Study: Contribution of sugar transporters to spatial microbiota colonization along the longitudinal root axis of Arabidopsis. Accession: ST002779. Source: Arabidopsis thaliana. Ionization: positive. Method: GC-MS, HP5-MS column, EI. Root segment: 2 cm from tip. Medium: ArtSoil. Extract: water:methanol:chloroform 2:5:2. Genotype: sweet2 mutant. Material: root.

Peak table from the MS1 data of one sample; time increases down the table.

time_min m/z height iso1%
9.51 82.1 1.2e4 -
9.51 67.0 7.3e3 -
9.51 86.1 4.4e3 -
9.51 68.0 2.4e3 -
9.51 153.0 2.2e3 -
9.51 172.1 1.6e3 -
9.51 157.1 7.3e3 16
9.55 241.1 6.1e3 28
9.55 256.0 2.2e3 23
9.59 208.0 5.5e3 -
9.60 91.1 7.8e3 13
9.60 65.0 2.7e3 -
9.60 209.0 1.6e3 -
9.60 221.0 4.2e3 26
9.60 89.0 3.0e3 -
9.60 96.1 1.9e3 -
9.60 88.0 1.7e3 -
9.60 175.0 1.6e3 -
9.60 306.1 1.2e4 27
9.60 133.0 1.1e4 -
9.60 116.0 1.1e4 -
9.60 189.0 1.0e4 -
9.60 207.1 9.4e3 -
9.60 216.1 8.6e3 -
9.60 117.0 7.3e3 -
9.60 132.0 7.1e3 -
9.60 114.0 6.1e3 -
9.60 103.0 5.9e3 -
9.60 101.0 5.4e3 -
9.60 190.0 4.2e3 -
9.60 115.0 4.2e3 -
9.60 191.0 3.9e3 -
9.60 85.1 3.7e3 -
9.60 217.0 3.5e3 -
9.60 174.1 2.8e3 -
9.60 163.0 2.6e3 -
9.60 102.0 2.5e3 -
9.60 172.0 2.3e3 -
9.60 173.0 1.8e3 -
9.60 136.9 1.6e3 19
9.61 144.0 1.9e3 -
9.61 99.0 1.7e3 -
9.64 221.0 2.9e3 -
9.64 230.1 2.0e3 -
9.65 281.0 1.8e3 25
9.67 129.0 3.9e3 -
9.72 202.0 1.9e3 -
9.76 100.9 2.0e3 -
9.76 247.0 2.5e3 19
9.77 116.0 1.8e3 -
9.79 136.0 2.1e3 -
9.79 95.0 2.0e3 -
9.79 121.0 1.7e3 -
9.80 93.0 1.7e3 -
9.81 240.1 3.8e3 26
9.81 221.0 3.9e3 24
9.81 281.0 1.9e3 28
9.82 233.1 4.3e3 -
9.82 245.0 2.0e3 27
9.82 306.1 1.0e4 30
9.82 143.0 5.9e3 -
9.82 234.1 5.8e3 28
9.82 116.0 3.4e3 -
9.83 219.0 1.9e3 -
9.83 145.1 1.2e4 -
9.83 185.0 2.1e3 -
9.83 83.1 1.8e3 -
9.83 111.1 4.4e3 -
9.83 303.1 2.1e3 33
9.83 275.2 1.6e3 -
9.87 217.1 2.2e3 -
9.89 172.0 1.7e3 -
9.90 100.0 1.1e4 -
9.90 293.1 8.7e3 30
9.90 203.0 8.2e3 -
9.90 133.0 8.1e3 -
9.90 202.1 6.8e3 -
9.90 204.0 3.5e3 -
9.90 115.0 3.0e3 -
9.90 230.1 2.5e3 -
9.90 174.0 1.7e3 -
9.90 115.9 1.6e3 -
9.90 129.0 1.1e4 -
9.90 320.1 6.4e3 29
9.90 132.0 5.2e3 -
9.90 114.1 4.2e3 -
9.90 102.0 3.5e3 -
9.90 191.0 3.0e3 21
9.90 186.0 1.8e3 -
9.90 128.1 1.5e4 -
9.90 168.1 2.0e3 -
9.90 68.1 1.8e3 -
9.91 198.2 1.3e4 25
9.91 113.1 1.2e4 -
9.91 84.1 1.2e4 -
9.91 126.1 1.0e4 -
9.91 112.1 9.6e3 -
9.91 97.0 7.5e3 -
9.91 155.1 5.0e3 -
9.91 140.1 5.0e3 -
